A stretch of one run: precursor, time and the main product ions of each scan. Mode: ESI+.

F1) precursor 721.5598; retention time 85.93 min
184.0703 100
185.0486 18
239.1244 5
413.3053 3
416.4496 5
437.2764 3
469.2925 14
501.0221 7
509.6948 11
538.8086 3
580.6326 3
592.4784 9
595.4125 64
597.5552 38
604.3121 2
606.4086 88
632.8928 3
661.5079 48
666.3506 9
679.6490 10
700.7352 9
703.9122 10
704.6275 26
705.2839 6
710.4240 4

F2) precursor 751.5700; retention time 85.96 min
289.2489 15
294.2837 8
357.3689 7
361.3060 5
362.3577 4
364.2818 86
365.2484 69
387.3200 28
388.3938 37
390.2903 19
391.2786 82
392.3099 38
393.2612 21
400.3978 5
402.9549 7
413.1434 4
453.2101 8
508.6584 9
569.4434 8
610.5260 11
624.4534 4
626.3846 6
627.6451 28
649.6029 4
653.6183 4
663.6776 7
691.2862 7
692.6776 4
693.4583 13
707.4351 5
708.4844 6
709.3876 32
716.4414 10
723.5443 5
733.6525 100
735.3893 8

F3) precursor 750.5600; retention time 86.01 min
184.0279 6
185.0685 3
359.1904 4
361.2802 16
364.2599 100
365.0995 5
385.4599 2
386.3991 3
387.2606 33
390.2925 52
392.2863 19
479.5815 3
507.5408 3
510.4061 2
591.5645 3
609.5519 7
619.6218 3
626.5988 9
627.7188 3
652.7761 2
707.5484 6
732.6408 29
733.6097 3

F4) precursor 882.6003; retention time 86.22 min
211.1639 10
269.1175 7
283.0417 17
284.1411 8
286.9600 43
287.9824 10
525.1999 6
537.6005 16
570.4006 8
579.5564 9
580.6129 13
581.7130 9
592.1501 7
599.5909 52
600.6096 33
601.4813 26
602.3194 8
608.6066 24
609.6232 7
621.6223 12
622.6104 100
623.4984 41
624.3253 6
625.5978 27
626.5967 11
628.6299 6
640.6216 11
741.6694 21
767.7340 8
795.6288 21
797.6270 11
799.1233 10
822.5833 10
823.6508 18
864.7104 20
865.7503 21

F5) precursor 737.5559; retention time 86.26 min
148.9540 6
166.1614 6
184.0481 5
189.1010 9
210.9914 13
263.2901 100
264.1384 16
299.2057 9
321.2369 7
335.3247 7
339.2727 5
400.3351 7
401.3128 12
423.6598 9
449.4581 5
475.3826 13
519.4056 27
551.6412 8
553.5742 8
591.7202 8
598.4250 15
601.7263 19
604.2693 6
608.6540 5
613.5934 24
614.6124 7
623.3480 5
639.6125 11
663.6530 71
677.5600 9
691.7052 7
692.3200 8
695.5864 13
714.8152 12
719.8970 23
737.5580 54

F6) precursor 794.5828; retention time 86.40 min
184.0502 79
236.1236 3
359.3629 2
457.2809 10
459.2999 4
495.3953 12
511.2609 3
521.4680 31
522.2964 2
523.5589 74
524.4542 2
526.4811 5
535.5456 18
537.5629 5
538.3536 2
549.5640 25
551.6531 7
563.4454 5
577.5031 3
589.9238 3
611.7211 4
614.6963 11
616.7982 2
632.6595 4
635.7753 3
652.7440 4
653.5981 100
655.3710 2
677.5565 2
699.4863 3
735.6248 50
736.5760 5
749.7690 3
758.7983 2
777.0706 12
777.9142 5

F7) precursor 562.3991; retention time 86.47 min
111.0027 9
147.8363 9
180.1996 12
235.1925 11
256.2056 6
266.3013 8
269.2229 9
272.1398 12
279.3159 14
305.3116 12
306.3068 12
311.3168 14
324.3459 25
354.3652 12
377.3678 11
379.3942 12
380.0899 11
384.0921 23
416.2766 6
469.3496 18
474.9749 9
478.4983 8
480.3056 12
485.6908 9
490.3624 8
492.4875 21
502.5187 27
508.4954 15
526.8418 8
532.3132 12
533.1037 22
535.2938 10
544.5690 100
545.2488 37
546.8764 13
552.1866 9

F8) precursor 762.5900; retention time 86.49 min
184.0467 100
185.0643 27
186.2004 12
378.3636 7
491.5266 2
519.5542 2
520.5475 2
577.5444 32
621.6235 4
719.6331 2
744.3314 3
745.3616 2

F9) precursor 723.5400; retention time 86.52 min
162.9578 3
249.2982 11
298.9230 5
335.2681 4
360.3985 6
364.2546 11
365.2671 29
386.3850 4
397.4592 3
415.3494 9
480.5140 4
538.3830 6
577.5835 13
593.4882 5
596.3834 6
597.6104 9
599.5440 100
600.4976 5
603.6500 15
604.2642 6
607.4454 4
608.5637 8
625.5935 16
627.0040 10
635.2186 6
639.1087 4
647.5767 3
664.5327 22
665.3480 3
680.5863 8
681.5195 4
686.5349 13
701.4804 6
706.5001 32
714.8607 3
723.5379 35

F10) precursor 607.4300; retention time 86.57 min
135.0473 2
151.1286 4
247.2720 2
249.2266 6
265.2294 24
266.2895 19
267.2469 14
268.3048 3
279.2132 2
303.3281 2
339.3055 2
415.4921 2
495.3972 4
522.5665 2
532.6407 6
533.7535 4
551.3169 100
552.3596 3
589.4821 11
590.4986 2
598.8336 10

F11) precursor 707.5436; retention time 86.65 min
166.0594 3
184.0588 100
185.0428 16
186.0468 4
243.1783 3
263.2643 2
299.1988 2
313.2874 2
410.3422 3
411.3642 2
451.4733 2
475.2692 3
581.3022 7
583.5630 6
592.4429 12
594.5257 2
609.5016 5
648.3614 2
689.5334 10
690.7001 4

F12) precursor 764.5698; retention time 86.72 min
184.1312 21
213.1939 6
268.9355 4
303.3189 4
308.1841 5
359.4262 6
378.2303 8
406.3311 4
407.1873 4
491.4565 9
507.4804 5
513.4421 5
519.5364 13
521.4470 12
522.3060 9
571.6565 4
576.4692 6
579.6525 24
597.5296 4
605.5323 13
623.5571 100
625.8418 6
627.9586 14
629.6006 4
640.6709 7
647.9554 4
676.5387 7
690.5958 5
705.6512 16
706.4470 7
729.4735 17
745.8194 7
746.6920 25
747.4201 4
753.6937 13
756.6072 6

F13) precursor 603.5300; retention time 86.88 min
135.0671 8
137.1344 4
147.1222 3
149.1261 5
161.1773 2
163.1782 5
165.0879 6
175.2147 2
177.1111 4
179.0134 3
191.1325 2
195.1096 2
237.0919 2
245.2012 3
247.2632 14
248.2682 3
263.2798 4
265.1841 68
266.2108 11
267.2750 10
313.2869 4
319.2933 7
321.2708 23
322.3388 4
323.2708 4
339.3049 5
341.3429 26
347.3454 5
361.2483 2
463.2312 3
511.7596 4
529.5370 14
547.6021 9
585.5064 4
586.5818 3
603.5230 100

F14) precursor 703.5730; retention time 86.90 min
184.0050 100
339.2843 4
340.3791 5
364.3204 13
365.2278 12
685.6115 19
695.0563 5

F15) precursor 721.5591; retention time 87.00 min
166.2099 2
184.0957 100
185.0815 24
281.7383 3
310.3376 3
323.2266 3
380.3390 3
464.6655 2
465.3812 3
467.3405 2
469.2977 8
484.1750 2
495.5903 2
565.7635 5
580.6565 15
589.0106 3
594.4664 3
595.3824 86
596.3367 7
597.5331 14
605.3389 2
606.4174 74
618.4999 7
623.6834 5
642.2118 3
648.4739 4
659.6983 2
661.5145 22
665.5710 3
679.4520 3
703.5873 21
704.6235 28
713.2851 3

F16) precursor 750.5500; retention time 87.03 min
184.1286 2
185.1510 3
266.3221 3
359.2689 5
361.2562 10
364.2100 100
365.3342 9
385.2132 2
386.4343 3
387.3605 40
389.3899 2
390.3423 51
392.2609 23
517.2689 2
609.6696 10
626.5252 7
707.4886 8
732.5427 35

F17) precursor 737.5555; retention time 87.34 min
172.1924 8
184.0289 5
245.1880 3
263.2731 100
265.1830 5
273.1489 5
275.1822 4
301.3441 9
319.7967 7
387.2745 5
401.2096 4
419.3665 3
455.2676 5
456.5464 3
457.2477 3
475.4294 12
495.5247 4
528.4724 3
576.7074 5
591.7851 10
592.7147 4
600.6552 10
601.4821 15
602.1465 7
613.4709 17
632.5966 7
639.8561 4
645.5457 4
648.9109 6
663.6290 15
669.6232 4
678.6170 3
679.5314 9
695.2929 4
719.8723 10
720.8313 6

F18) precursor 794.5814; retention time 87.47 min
183.9931 83
185.0941 4
198.9503 3
236.0153 4
264.2630 9
337.1858 3
434.4460 3
457.2039 8
459.1725 9
495.5029 17
509.4515 8
514.2836 3
521.4888 45
522.5507 4
523.5716 100
535.5772 16
537.5056 8
549.5965 42
551.0015 4
551.6406 9
554.4427 2
565.5791 2
577.6122 8
611.5795 10
614.7522 13
622.5530 3
651.6260 4
652.5934 4
653.5427 88
680.6830 3
707.3963 2
735.6050 55
736.6640 8
768.2477 4
776.8350 6
777.7179 17

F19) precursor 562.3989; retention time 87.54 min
169.1143 4
210.1571 3
219.0252 5
227.1578 4
238.1763 3
255.2403 17
278.1388 3
280.3133 11
281.2901 9
283.3443 6
284.0111 8
289.0159 4
298.1782 4
311.2023 10
320.1873 4
321.2922 9
359.3234 5
380.2393 3
413.1438 7
413.7681 5
415.3203 7
421.2896 9
425.1357 13
430.2984 4
469.4049 6
491.4005 5
493.4702 9
502.3294 16
506.0974 11
513.6851 5
526.6096 4
528.5172 6
531.3560 4
534.4497 3
544.4547 100
545.4612 59

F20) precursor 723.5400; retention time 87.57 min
175.1400 3
185.0820 3
186.0086 3
199.0280 3
249.2766 15
298.7021 3
331.3185 3
359.2850 6
360.2473 6
364.3425 7
365.3207 28
368.2367 4
386.1502 6
420.4265 2
423.3688 4
450.3503 2
497.6009 3
522.0335 3
559.3803 4
576.6384 2
577.5244 4
587.5253 5
597.3931 8
599.5331 100
600.9453 13
608.6192 5
617.5923 4
625.5536 20
663.1110 2
664.4757 14
667.5981 3
680.6061 2
681.5382 4
687.6498 5
705.7482 15
706.6528 31

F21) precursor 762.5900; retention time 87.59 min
184.0377 100
185.0509 20
186.0806 9
378.2897 5
385.2646 4
506.4567 2
577.5404 24
621.6709 3
627.6694 2
719.5436 2
744.5040 3
745.8926 4

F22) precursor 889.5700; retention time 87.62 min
283.0617 56
283.9892 7
285.0002 8
287.1599 9
339.4058 8
345.2097 9
385.3134 8
425.7502 9
459.3840 6
505.1603 40
575.6213 6
583.5750 9
589.7279 18
590.5618 27
603.6321 12
604.6615 7
605.5917 18
606.6028 23
607.6957 22
608.5605 15
609.6250 7
617.8520 7
627.6342 16
628.7007 35
629.5749 100
630.2747 9
660.6805 7
758.6601 86
772.6735 34
788.7345 15
802.7100 10
804.5350 8
829.5504 13
871.6515 54
872.9813 8
880.8133 6

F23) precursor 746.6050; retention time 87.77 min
184.0128 88
605.5419 100
606.6486 3
623.5816 2
703.4752 15
704.3786 3
728.7401 3
729.7023 4

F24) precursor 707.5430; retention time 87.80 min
184.0343 100
185.0925 23
186.1142 4
214.2371 3
267.2369 3
363.3098 2
377.1920 3
388.2244 3
451.7495 2
506.6942 2
552.6950 2
561.7189 3
571.5179 2
580.5280 3
581.3440 7
583.5941 2
584.6404 3
592.3009 7
643.3154 2
644.5779 2
649.4694 2
689.7782 4
690.6243 7

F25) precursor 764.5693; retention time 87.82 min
185.0521 9
327.2775 2
339.3745 4
342.2621 5
378.3799 6
404.3884 3
436.2768 4
465.4687 7
466.5329 2
493.4283 21
494.1814 3
499.6624 3
520.3859 3
521.6013 4
536.8599 2
547.6973 4
579.6188 11
605.5930 3
623.6078 100
627.6305 2
640.5883 4
663.4180 4
666.5342 2
693.6216 4
701.9147 2
705.6818 3
721.4506 5
729.0747 4
746.4257 21
747.5427 10

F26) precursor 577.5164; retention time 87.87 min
121.0695 2
123.1143 3
135.1406 5
137.1463 5
149.1411 2
151.1337 4
163.1930 2
165.1951 3
173.0925 1
219.2162 2
221.2002 3
237.2377 5
238.1427 2
239.2687 22
247.2411 9
255.2878 1
265.2280 48
266.1610 1
267.2153 1
295.3170 1
297.3679 2
313.3118 2
321.2426 20
322.1612 1
341.3476 3
503.5377 8
517.3533 1
521.6425 2
559.5076 3
560.5034 3
569.2281 5
577.5203 100

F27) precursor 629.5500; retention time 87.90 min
161.1048 2
163.1304 3
175.2251 2
189.0911 2
201.1100 3
203.1959 2
215.2108 2
217.2490 2
267.2885 5
271.2410 10
289.1884 6
325.3054 2
327.2816 3
339.2730 2
341.2507 100
342.2723 36
343.2950 22
345.2510 23
346.2626 4
555.6121 4
573.4922 3
611.5443 5
612.5692 5

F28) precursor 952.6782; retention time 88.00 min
302.9180 15
339.3498 14
344.3004 8
385.2861 7
476.1284 9
559.5941 4
577.6630 4
598.4019 11
605.5644 17
619.6503 4
620.8413 15
633.6432 42
651.6021 37
652.4338 15
653.7858 33
669.6106 7
670.6854 5
772.7020 10
793.4849 6
816.4338 6
819.7552 18
821.6019 17
824.7554 4
831.5818 6
867.6325 27
881.5820 10
892.8112 12
933.2485 5
935.9088 100

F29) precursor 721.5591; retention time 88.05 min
184.0728 100
185.1527 11
311.3024 3
352.4358 5
391.2130 2
469.2499 7
501.2922 3
554.2732 2
575.7260 7
578.5692 2
580.4390 9
592.5182 4
595.4803 64
596.4725 2
597.5093 6
606.4203 42
623.6374 3
634.3491 2
659.3505 3
661.5994 22
667.4822 3
703.6432 10
704.5891 26
721.5583 10

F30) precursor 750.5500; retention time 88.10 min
184.0631 7
185.9714 3
359.3250 11
360.3719 2
361.3300 17
364.3084 100
365.1027 4
366.1901 4
387.2164 33
390.2668 60
392.3206 27
609.5786 12
610.2363 3
626.5605 5
684.8599 2
707.5727 8
732.6114 40

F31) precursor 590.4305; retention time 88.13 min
251.2155 3
265.2849 3
280.8503 2
310.3774 3
331.2094 2
354.3193 2
383.3105 3
441.3986 3
487.3333 2
505.1246 2
530.3147 3
570.3659 4
572.3973 10
573.3561 100
573.9830 2
581.9193 2

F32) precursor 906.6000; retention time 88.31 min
249.2050 10
249.8897 3
283.0028 13
286.9146 7
289.0273 3
310.2302 7
513.4296 6
537.5330 8
551.6514 11
558.5483 4
577.4627 17
578.3962 5
579.7172 6
580.5898 15
605.0637 21
605.7077 100
606.7635 14
607.6376 29
624.6397 12
631.7850 4
633.6050 18
635.6980 20
646.6274 7
650.4763 7
651.3533 13
652.7469 7
747.5812 12
748.4493 15
770.7830 21
819.6473 9
821.5481 75
822.6217 12
833.4670 8
847.5825 5
875.3735 5
889.8641 62

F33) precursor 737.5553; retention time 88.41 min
183.0186 5
255.2628 10
263.2951 100
284.2274 9
301.2411 14
305.0918 11
367.1888 5
370.2119 8
437.1868 9
449.3048 7
475.5443 9
501.3851 5
509.6766 11
519.4189 7
522.4744 6
529.3522 6
547.4832 6
570.2166 5
591.5911 15
592.6284 7
597.4313 5
601.5492 25
608.6336 5
613.7493 6
617.4776 13
623.7477 8
643.1087 5
653.1087 6
663.4341 22
664.2380 5
667.6788 6
677.4019 8
679.5203 5
680.3776 6
719.5859 6
720.6062 12

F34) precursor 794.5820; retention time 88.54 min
184.0531 61
185.0253 4
195.1887 2
236.0337 2
264.2958 3
437.2465 6
441.2569 3
444.4858 3
457.2780 8
459.2717 7
464.3868 4
495.5345 13
507.4819 4
509.3844 6
521.5107 31
523.5215 55
535.5148 10
537.5871 8
549.5113 18
551.5070 15
553.1040 3
563.6930 7
577.6578 4
603.7466 2
614.7889 6
623.6929 5
629.7814 2
649.7938 5
653.6635 100
670.8726 3
686.0319 3
700.4024 2
735.5155 32
736.6458 4
776.1873 5
777.4653 22

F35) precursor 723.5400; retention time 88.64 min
173.1242 6
177.0164 5
183.9790 5
201.2199 6
249.2016 23
270.2585 7
281.1497 6
309.1117 4
328.2560 4
343.1428 4
359.2629 6
360.3589 9
362.2226 6
364.2415 31
365.3647 23
467.3892 13
483.2623 6
495.5897 9
496.5434 4
564.8358 5
589.4871 9
597.3692 4
599.5554 100
608.4693 10
611.5401 4
621.1993 4
625.6448 39
633.3896 6
636.4084 7
639.2883 4
663.5814 8
664.5858 39
679.7332 7
705.5596 9
706.5604 23
714.6128 6

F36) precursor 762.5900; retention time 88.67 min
184.0013 100
185.0372 31
186.0850 14
378.3000 5
385.2873 3
505.3524 3
577.5330 38
605.7174 2
621.5333 4
744.6396 3
745.6069 2

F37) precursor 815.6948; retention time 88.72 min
184.0143 100
185.1911 4
236.2200 2
505.1775 5
511.1873 2
559.6127 3
629.7761 2
630.6198 14
653.7706 5
674.5776 5
675.7072 3
685.3898 3
719.4753 2
756.6414 5
757.5916 16
772.6521 4
773.7076 2
797.7164 28
798.6661 3
799.7551 4

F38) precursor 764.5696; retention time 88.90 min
184.0507 21
185.0430 7
210.8551 3
280.3389 3
295.0919 4
312.0237 4
387.3431 9
395.2660 4
404.3591 7
435.2912 5
453.3063 3
459.2745 2
476.3870 4
482.4210 4
491.5681 5
493.5223 15
507.5364 4
510.5151 5
521.4854 6
536.4229 2
544.4300 3
579.5166 12
597.2919 3
623.5405 100
627.3413 5
641.4454 3
654.8728 4
666.4485 4
677.4972 3
704.4274 2
705.4518 11
709.3456 3
721.7700 6
729.6042 5
746.9944 24
748.4980 5

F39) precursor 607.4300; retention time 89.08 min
154.1178 2
165.1643 3
247.0022 4
248.2450 5
265.2875 21
266.2699 21
267.1832 16
268.2304 6
279.2534 2
321.2982 5
322.3192 3
323.2845 7
324.3565 2
341.8190 3
385.8835 3
480.8539 2
495.3135 8
515.4746 3
531.7637 3
532.5928 5
533.4482 7
547.1831 3
551.2927 100
589.5493 5
590.6181 2
598.3865 8
599.0418 3
605.3715 2

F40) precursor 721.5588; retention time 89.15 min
184.0136 100
185.1007 36
309.3859 5
336.1400 3
337.9595 6
465.8571 5
495.2189 4
521.2880 2
523.4783 3
538.5766 2
575.5580 2
579.6108 3
580.7708 13
592.6960 3
594.4219 6
595.3594 66
596.7228 4
597.5297 44
603.0251 2
606.4340 67
623.6168 7
625.2006 6
627.4256 5
645.0648 5
648.5541 5
661.4659 59
662.2116 8
665.4981 5
676.5353 4
686.7217 11
703.8643 20
704.5687 39
705.4701 7

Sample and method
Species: Homo sapiens
MS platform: LTQ Orbitrap Velos
Preparation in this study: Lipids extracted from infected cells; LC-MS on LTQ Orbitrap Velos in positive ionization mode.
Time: 60 h post-infection
Treatment: mock infection
Dose: MOI 5
Strain: 2B4
Material: cells
Method: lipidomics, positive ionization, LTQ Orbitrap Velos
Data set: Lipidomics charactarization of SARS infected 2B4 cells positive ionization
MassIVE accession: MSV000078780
